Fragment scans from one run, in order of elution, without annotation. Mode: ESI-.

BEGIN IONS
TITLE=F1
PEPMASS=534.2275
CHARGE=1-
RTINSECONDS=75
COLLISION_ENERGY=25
115.920 100
158.975 86
488.311 63
249.185 17
474.264 16
426.310 11
337.238 10
112.985 10
100.933 8
431.274 7
END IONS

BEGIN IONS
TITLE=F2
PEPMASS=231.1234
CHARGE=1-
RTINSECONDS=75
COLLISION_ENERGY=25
231.123 100
75.008 7
99.924 4
187.941 3
115.919 3
119.053 2
89.023 2
113.045 2
END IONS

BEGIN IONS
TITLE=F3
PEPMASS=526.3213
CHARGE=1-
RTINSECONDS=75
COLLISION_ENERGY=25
526.323 100
412.355 62
93.025 45
119.036 43
END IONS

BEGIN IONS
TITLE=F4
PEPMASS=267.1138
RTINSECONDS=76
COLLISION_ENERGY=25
267.114 100
135.030 19
252.090 17
252.045 3
223.170 3
249.187 1
124.007 1
249.148 1
98.955 1
224.107 1
END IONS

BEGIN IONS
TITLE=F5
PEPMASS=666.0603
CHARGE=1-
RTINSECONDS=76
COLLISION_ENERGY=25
666.060 100
166.510 1
END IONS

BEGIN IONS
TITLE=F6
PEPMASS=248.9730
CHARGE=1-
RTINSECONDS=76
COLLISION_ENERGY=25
248.973 100
112.984 1
227.867 1
151.024 1
END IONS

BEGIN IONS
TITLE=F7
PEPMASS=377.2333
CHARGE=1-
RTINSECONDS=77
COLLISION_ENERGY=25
236.105 100
377.231 91
293.175 68
221.154 66
308.127 20
259.168 18
296.296 14
330.093 11
121.131 10
END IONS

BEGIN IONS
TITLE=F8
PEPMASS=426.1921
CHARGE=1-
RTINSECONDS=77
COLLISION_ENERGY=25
426.191 100
248.097 9
408.283 7
201.112 7
301.233 6
397.150 5
355.142 4
203.871 4
116.946 4
END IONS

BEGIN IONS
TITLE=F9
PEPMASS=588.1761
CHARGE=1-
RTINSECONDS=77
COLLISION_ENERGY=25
115.920 100
158.975 90
258.210 13
306.290 13
88.035 11
END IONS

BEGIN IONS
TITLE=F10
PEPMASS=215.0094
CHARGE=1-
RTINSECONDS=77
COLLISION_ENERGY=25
215.009 100
215.127 1
214.960 1
215.058 1
215.048 1
215.072 1
214.970 1
END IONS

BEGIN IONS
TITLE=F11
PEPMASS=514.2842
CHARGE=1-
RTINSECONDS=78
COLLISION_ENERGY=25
514.284 100
END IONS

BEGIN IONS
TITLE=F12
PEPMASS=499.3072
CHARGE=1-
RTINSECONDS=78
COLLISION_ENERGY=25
499.306 100
112.984 1
END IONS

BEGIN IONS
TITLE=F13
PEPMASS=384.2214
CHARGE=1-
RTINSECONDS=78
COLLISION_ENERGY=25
384.221 100
96.053 1
144.893 1
187.094 1
END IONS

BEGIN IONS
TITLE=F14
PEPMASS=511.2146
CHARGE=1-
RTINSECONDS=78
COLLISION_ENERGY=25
511.214 100
115.920 2
301.225 2
158.976 2
394.206 1
282.140 1
115.020 1
END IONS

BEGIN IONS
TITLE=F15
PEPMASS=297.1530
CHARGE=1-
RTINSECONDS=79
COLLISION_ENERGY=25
297.153 100
253.123 11
226.862 6
128.959 5
253.218 2
165.055 2
213.150 2
81.867 2
103.940 2
122.038 2
END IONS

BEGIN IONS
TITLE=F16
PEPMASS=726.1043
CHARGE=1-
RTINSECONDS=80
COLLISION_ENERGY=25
726.104 100
567.448 9
499.189 8
504.710 8
479.051 8
END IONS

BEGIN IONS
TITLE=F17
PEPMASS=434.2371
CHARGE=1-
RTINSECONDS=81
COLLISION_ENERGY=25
434.237 100
124.007 1
89.023 1
79.956 1
301.216 1
188.984 1
END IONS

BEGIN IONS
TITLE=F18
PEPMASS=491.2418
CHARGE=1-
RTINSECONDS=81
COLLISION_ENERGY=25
407.280 100
491.241 59
158.976 5
115.920 4
110.940 3
245.229 3
END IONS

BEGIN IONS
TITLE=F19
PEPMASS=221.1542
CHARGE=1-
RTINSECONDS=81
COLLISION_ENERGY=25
221.154 100
152.047 6
177.091 3
110.951 2
110.036 2
136.985 2
77.929 2
END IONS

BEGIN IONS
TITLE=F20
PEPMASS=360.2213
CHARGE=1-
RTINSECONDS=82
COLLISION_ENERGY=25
360.221 100
226.967 2
124.006 1
301.232 1
90.053 1
90.059 1
89.881 1
104.019 1
100.013 1
END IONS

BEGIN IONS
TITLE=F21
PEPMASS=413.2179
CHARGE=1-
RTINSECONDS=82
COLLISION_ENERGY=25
301.222 100
116.928 53
110.943 36
115.920 33
377.141 30
168.060 23
END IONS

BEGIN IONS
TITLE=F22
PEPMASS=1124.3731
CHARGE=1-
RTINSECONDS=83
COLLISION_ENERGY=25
115.920 100
301.215 30
158.975 27
815.842 15
681.465 14
160.860 14
727.096 14
101.093 12
END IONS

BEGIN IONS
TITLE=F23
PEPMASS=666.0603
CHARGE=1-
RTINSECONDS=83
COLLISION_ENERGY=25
666.060 100
636.061 1
END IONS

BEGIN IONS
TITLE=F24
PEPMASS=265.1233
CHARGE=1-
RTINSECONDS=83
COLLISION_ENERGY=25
265.123 100
96.959 5
112.984 3
247.112 2
124.006 2
230.903 1
144.881 1
136.039 1
111.015 1
230.880 1
END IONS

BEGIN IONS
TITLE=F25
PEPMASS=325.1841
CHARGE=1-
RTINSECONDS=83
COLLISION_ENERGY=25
325.184 100
238.170 2
307.192 2
301.237 1
227.862 1
89.022 1
93.030 1
END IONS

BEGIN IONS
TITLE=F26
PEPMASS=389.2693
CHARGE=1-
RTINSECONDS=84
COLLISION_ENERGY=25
256.316 100
372.775 91
82.643 78
END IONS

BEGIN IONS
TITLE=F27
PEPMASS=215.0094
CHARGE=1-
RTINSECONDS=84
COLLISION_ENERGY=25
215.009 100
215.165 1
215.128 1
215.058 1
215.048 1
END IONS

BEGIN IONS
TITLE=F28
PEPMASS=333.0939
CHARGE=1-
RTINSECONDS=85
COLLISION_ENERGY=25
89.023 100
243.062 29
200.056 5
315.195 4
301.230 3
END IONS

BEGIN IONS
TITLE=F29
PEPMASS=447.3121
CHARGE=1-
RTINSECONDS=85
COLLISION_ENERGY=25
447.312 100
412.886 3
301.224 2
403.326 2
431.188 2
217.768 2
END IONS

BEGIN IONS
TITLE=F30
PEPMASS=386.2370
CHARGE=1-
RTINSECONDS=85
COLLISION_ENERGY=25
386.237 100
96.556 1
END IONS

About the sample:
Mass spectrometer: Thermo Q Exactive Plus Orbitrap
Preparation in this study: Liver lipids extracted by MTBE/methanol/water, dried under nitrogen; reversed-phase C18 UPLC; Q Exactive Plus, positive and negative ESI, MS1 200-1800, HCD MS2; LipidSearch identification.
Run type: pooled QC
Method: negative mode, reversed phase C18
Run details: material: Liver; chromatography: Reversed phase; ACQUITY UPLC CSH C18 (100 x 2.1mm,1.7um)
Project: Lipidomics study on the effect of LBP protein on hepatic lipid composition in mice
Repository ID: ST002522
